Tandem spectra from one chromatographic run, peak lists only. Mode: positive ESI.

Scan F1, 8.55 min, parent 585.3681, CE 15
BIG PEAKS (>30%): 585.368
SMALL PEAKS (<5%): 584.361

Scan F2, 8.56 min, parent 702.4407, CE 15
BIG PEAKS (>30%): 702.441

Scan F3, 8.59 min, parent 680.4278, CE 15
BIG PEAKS (>30%): 680.428
SMALL PEAKS (<5%): 679.458; 680.467; 680.751

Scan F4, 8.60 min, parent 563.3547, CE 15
BIG PEAKS (>30%): 563.355
MID-SIZE PEAKS (5-30%): 507.245
SMALL PEAKS (<5%): 104.108

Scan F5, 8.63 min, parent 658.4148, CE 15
BIG PEAKS (>30%): 658.414

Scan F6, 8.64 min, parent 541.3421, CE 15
BIG PEAKS (>30%): 541.342
SMALL PEAKS (<5%): 184.075; 483.247

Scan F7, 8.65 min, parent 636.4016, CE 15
BIG PEAKS (>30%): 636.401
SMALL PEAKS (<5%): 635.430; 636.438; 636.725

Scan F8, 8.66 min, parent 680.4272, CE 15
BIG PEAKS (>30%): 680.427
SMALL PEAKS (<5%): 662.910

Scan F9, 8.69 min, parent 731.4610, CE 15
BIG PEAKS (>30%): 731.461
SMALL PEAKS (<5%): 730.447; 730.460; 731.703

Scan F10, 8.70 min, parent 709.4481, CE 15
BIG PEAKS (>30%): 709.448

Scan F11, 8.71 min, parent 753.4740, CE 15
BIG PEAKS (>30%): 753.474
MID-SIZE PEAKS (5-30%): 753.801
SMALL PEAKS (<5%): 752.464; 753.521

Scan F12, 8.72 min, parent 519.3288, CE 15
BIG PEAKS (>30%): 519.329
SMALL PEAKS (<5%): 86.096; 124.999; 184.071

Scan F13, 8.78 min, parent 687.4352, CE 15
BIG PEAKS (>30%): 687.435
SMALL PEAKS (<5%): 685.755

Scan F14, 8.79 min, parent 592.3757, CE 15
BIG PEAKS (>30%): 592.375
MID-SIZE PEAKS (5-30%): 592.699
SMALL PEAKS (<5%): 591.365

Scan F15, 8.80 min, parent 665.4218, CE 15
BIG PEAKS (>30%): 665.422

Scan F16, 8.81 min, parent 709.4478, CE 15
BIG PEAKS (>30%): 709.448
MID-SIZE PEAKS (5-30%): 709.776
SMALL PEAKS (<5%): 708.441

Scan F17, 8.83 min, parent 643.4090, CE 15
BIG PEAKS (>30%): 643.409
SMALL PEAKS (<5%): 641.734

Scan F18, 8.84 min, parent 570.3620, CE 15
BIG PEAKS (>30%): 570.363
SMALL PEAKS (<5%): 570.598; 570.828

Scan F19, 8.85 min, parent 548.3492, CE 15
BIG PEAKS (>30%): 548.349
SMALL PEAKS (<5%): 89.060

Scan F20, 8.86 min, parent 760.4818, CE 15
BIG PEAKS (>30%): 760.482
SMALL PEAKS (<5%): 184.073

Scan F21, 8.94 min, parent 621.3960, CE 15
BIG PEAKS (>30%): 621.396

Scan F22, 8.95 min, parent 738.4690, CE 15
BIG PEAKS (>30%): 738.469
MID-SIZE PEAKS (5-30%): 738.788
SMALL PEAKS (<5%): 737.456; 737.973; 738.122; 738.755; 738.803

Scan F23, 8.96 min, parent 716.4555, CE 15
BIG PEAKS (>30%): 716.456
SMALL PEAKS (<5%): 715.437; 715.952; 716.228; 716.687

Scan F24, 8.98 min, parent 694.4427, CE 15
BIG PEAKS (>30%): 694.443
SMALL PEAKS (<5%): 694.766

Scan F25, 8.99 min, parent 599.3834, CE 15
BIG PEAKS (>30%): 599.383
SMALL PEAKS (<5%): 597.711

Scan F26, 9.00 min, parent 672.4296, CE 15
BIG PEAKS (>30%): 672.431
SMALL PEAKS (<5%): 671.414; 672.208

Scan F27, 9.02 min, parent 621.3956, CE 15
BIG PEAKS (>30%): 621.396
SMALL PEAKS (<5%): 133.086; 213.110; 271.152; 597.710; 607.360; 613.955

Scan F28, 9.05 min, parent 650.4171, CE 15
BIG PEAKS (>30%): 650.417
SMALL PEAKS (<5%): 650.061; 650.075; 650.731; 650.742

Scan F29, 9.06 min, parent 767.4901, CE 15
BIG PEAKS (>30%): 767.490
SMALL PEAKS (<5%): 766.485; 766.655; 766.970; 766.989; 767.453; 767.723; 767.806; 767.871

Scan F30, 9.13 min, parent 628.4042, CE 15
BIG PEAKS (>30%): 628.404
SMALL PEAKS (<5%): 627.051; 627.381; 627.722; 627.989; 628.371; 628.578

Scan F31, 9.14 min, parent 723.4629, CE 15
BIG PEAKS (>30%): 723.464
SMALL PEAKS (<5%): 89.061; 709.690

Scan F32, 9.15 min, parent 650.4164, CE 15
BIG PEAKS (>30%): 650.417
MID-SIZE PEAKS (5-30%): 650.742
SMALL PEAKS (<5%): 649.409; 649.561; 649.818; 650.068; 650.331; 650.637; 650.652; 650.714

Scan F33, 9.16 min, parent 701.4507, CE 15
BIG PEAKS (>30%): 701.451
SMALL PEAKS (<5%): 254.006

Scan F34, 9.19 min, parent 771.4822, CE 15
BIG PEAKS (>30%): 771.483
SMALL PEAKS (<5%): 685.373

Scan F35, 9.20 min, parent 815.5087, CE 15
BIG PEAKS (>30%): 815.508
SMALL PEAKS (<5%): 729.389; 729.405

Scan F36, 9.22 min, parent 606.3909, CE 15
BIG PEAKS (>30%): 606.391
SMALL PEAKS (<5%): 89.061; 494.087; 583.345; 601.522

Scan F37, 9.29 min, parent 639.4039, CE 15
BIG PEAKS (>30%): 639.403
SMALL PEAKS (<5%): 89.060; 199.093; 287.143; 375.197; 513.263; 553.296

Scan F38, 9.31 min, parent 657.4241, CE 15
BIG PEAKS (>30%): 657.424
SMALL PEAKS (<5%): 89.060; 133.086; 546.831; 616.166; 625.698; 636.067; 636.406; 638.389; 639.900; 646.730; 646.896

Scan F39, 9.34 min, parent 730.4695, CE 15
BIG PEAKS (>30%): 730.471
SMALL PEAKS (<5%): 87.044; 89.060; 103.076; 133.085; 403.229; 677.632; 701.411; 709.789; 716.940; 717.444; 719.442; 719.774; 728.455

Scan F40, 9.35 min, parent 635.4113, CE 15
BIG PEAKS (>30%): 635.411
SMALL PEAKS (<5%): 89.059; 133.084; 359.200; 461.289; 563.739; 572.903; 593.351; 617.877; 618.378; 622.372; 624.554; 624.983; 633.587

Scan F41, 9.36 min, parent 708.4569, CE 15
BIG PEAKS (>30%): 708.458
SMALL PEAKS (<5%): 89.059; 133.085; 373.218; 651.386; 683.403; 684.766; 692.101; 695.220; 697.426; 698.421; 700.257; 704.847; 706.839

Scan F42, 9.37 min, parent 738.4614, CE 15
BIG PEAKS (>30%): 738.458
MID-SIZE PEAKS (5-30%): 89.060; 133.085
SMALL PEAKS (<5%): 87.043; 484.785; 509.301; 599.530; 631.413; 634.586; 637.377; 655.720; 699.773; 702.440; 714.023; 714.431; 723.948; 724.955; 727.114; 727.447; 728.704; 732.867

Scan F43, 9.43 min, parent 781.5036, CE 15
BIG PEAKS (>30%): 781.503
SMALL PEAKS (<5%): 89.060; 133.085; 184.073; 549.335; 706.305; 736.771; 744.600; 745.490; 749.768; 754.261; 758.146; 765.219; 768.137; 768.479; 768.682; 770.884; 770.952; 772.653; 772.797; 777.548

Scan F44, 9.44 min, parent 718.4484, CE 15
BIG PEAKS (>30%): 718.441
MID-SIZE PEAKS (5-30%): 89.059; 177.112; 679.036; 686.435; 686.450; 702.429; 706.638; 706.834; 716.941
SMALL PEAKS (<5%): 101.059; 133.084; 133.089; 147.101; 403.227; 671.779; 675.407; 690.914; 695.265; 697.585; 704.104; 707.421

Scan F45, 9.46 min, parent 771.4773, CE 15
BIG PEAKS (>30%): 771.476
MID-SIZE PEAKS (5-30%): 89.060; 133.086; 745.052
SMALL PEAKS (<5%): 191.129; 199.094; 519.295; 680.153; 722.159; 737.476; 738.849; 744.465; 749.473; 751.453; 753.476; 756.456; 757.456; 759.650; 761.116

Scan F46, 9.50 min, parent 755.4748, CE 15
BIG PEAKS (>30%): 755.464
MID-SIZE PEAKS (5-30%): 87.044; 89.060; 133.086; 184.073; 509.295; 591.114; 713.438; 719.445; 727.436; 729.776; 738.969; 739.460; 744.119; 744.455; 744.865; 745.448; 753.457; 753.962
SMALL PEAKS (<5%): 709.441

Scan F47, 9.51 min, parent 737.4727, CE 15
BIG PEAKS (>30%): 737.477
SMALL PEAKS (<5%): 89.059; 133.085; 177.111; 213.109; 431.257; 462.269; 553.334; 617.129; 622.383; 681.202; 709.777; 714.420; 715.443; 716.431; 718.389; 722.591; 727.829; 728.777; 729.282; 729.615; 735.337

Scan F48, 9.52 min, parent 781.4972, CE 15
BIG PEAKS (>30%): 781.499
MID-SIZE PEAKS (5-30%): 89.060; 768.468
SMALL PEAKS (<5%): 133.085; 145.121; 177.112; 184.073; 359.203; 519.307; 739.459; 740.460; 742.215; 743.191; 748.452; 767.723; 768.291; 771.057; 771.301; 771.470; 773.462; 779.984

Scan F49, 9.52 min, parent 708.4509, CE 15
BIG PEAKS (>30%): 708.443; 708.460
MID-SIZE PEAKS (5-30%): 89.059; 133.086; 315.176; 461.271; 505.294; 643.897; 680.926; 683.257; 688.850; 690.922; 691.427; 695.433; 697.926; 699.943

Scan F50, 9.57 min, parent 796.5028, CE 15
BIG PEAKS (>30%): 796.495
MID-SIZE PEAKS (5-30%): 89.060; 133.084; 177.110; 757.458; 762.465; 768.276; 779.487; 785.498; 785.687; 786.479; 794.500; 794.741; 794.896

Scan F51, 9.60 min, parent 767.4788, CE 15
BIG PEAKS (>30%): 767.478
MID-SIZE PEAKS (5-30%): 89.060; 133.087; 739.441; 746.627; 753.457; 753.474; 756.461
SMALL PEAKS (<5%): 87.044; 389.212; 545.323; 608.368; 705.439; 721.237; 724.440; 750.452; 752.979; 753.855; 765.973

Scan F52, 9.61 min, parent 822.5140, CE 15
BIG PEAKS (>30%): 822.509
MID-SIZE PEAKS (5-30%): 89.059; 805.993; 809.892
SMALL PEAKS (<5%): 133.087; 145.124; 723.456; 728.784; 745.443; 777.804; 781.078; 786.491; 788.705; 789.997; 798.478; 809.691; 812.655

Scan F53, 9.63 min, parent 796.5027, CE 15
BIG PEAKS (>30%): 796.503
MID-SIZE PEAKS (5-30%): 87.044; 89.059; 757.218; 760.478; 762.673; 770.575; 771.685; 774.897; 782.490; 782.679; 785.662; 785.680; 785.823; 787.811; 787.829; 787.993; 794.487; 794.819

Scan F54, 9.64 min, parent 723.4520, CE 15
BIG PEAKS (>30%): 373.211; 723.453
MID-SIZE PEAKS (5-30%): 89.060; 133.085; 374.213; 431.251; 692.932; 696.416; 704.094; 706.141; 712.224; 712.429; 714.424; 719.540; 721.648; 721.844
SMALL PEAKS (<5%): 568.026; 578.781; 674.412; 684.171; 712.839; 721.450

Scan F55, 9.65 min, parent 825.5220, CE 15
BIG PEAKS (>30%): 825.514
MID-SIZE PEAKS (5-30%): 89.060; 478.993; 725.450; 788.703; 797.491; 805.495; 806.066; 809.115; 812.294; 812.515; 814.894; 821.087; 823.395; 823.889

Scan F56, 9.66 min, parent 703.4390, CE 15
BIG PEAKS (>30%): 703.431
MID-SIZE PEAKS (5-30%): 89.060; 133.086; 177.113; 184.073; 519.817; 689.419; 692.763; 692.922; 693.269
SMALL PEAKS (<5%): 359.202; 373.218; 424.759; 491.280; 668.443; 669.163; 675.908; 687.416; 692.596; 701.929

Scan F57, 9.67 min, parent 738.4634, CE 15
BIG PEAKS (>30%): 89.060; 133.085; 738.464
MID-SIZE PEAKS (5-30%): 485.952; 563.336; 636.379; 675.906; 695.434; 703.424; 703.839; 705.433; 705.684; 710.435; 712.638; 714.609; 718.786; 728.809; 729.108; 729.292; 730.450; 736.881

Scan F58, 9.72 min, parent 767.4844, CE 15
BIG PEAKS (>30%): 767.480
MID-SIZE PEAKS (5-30%): 89.060; 733.461; 741.616; 756.458
SMALL PEAKS (<5%): 87.044; 133.085; 213.108; 403.228; 679.408; 711.435; 726.948; 739.454; 741.793; 753.464; 753.852; 753.871; 756.293; 758.305; 765.470; 765.813

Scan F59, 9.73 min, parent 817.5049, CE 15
BIG PEAKS (>30%): 817.505
MID-SIZE PEAKS (5-30%): 768.483; 803.493; 808.490; 815.509; 815.751; 815.766
SMALL PEAKS (<5%): 133.086; 446.272; 723.457; 761.646; 789.302; 797.989; 805.705; 811.231

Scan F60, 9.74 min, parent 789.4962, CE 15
BIG PEAKS (>30%): 789.486
MID-SIZE PEAKS (5-30%): 89.059; 184.072; 560.815; 765.478; 781.180; 787.831; 787.980

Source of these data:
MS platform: Waters SYNAPT G2-S
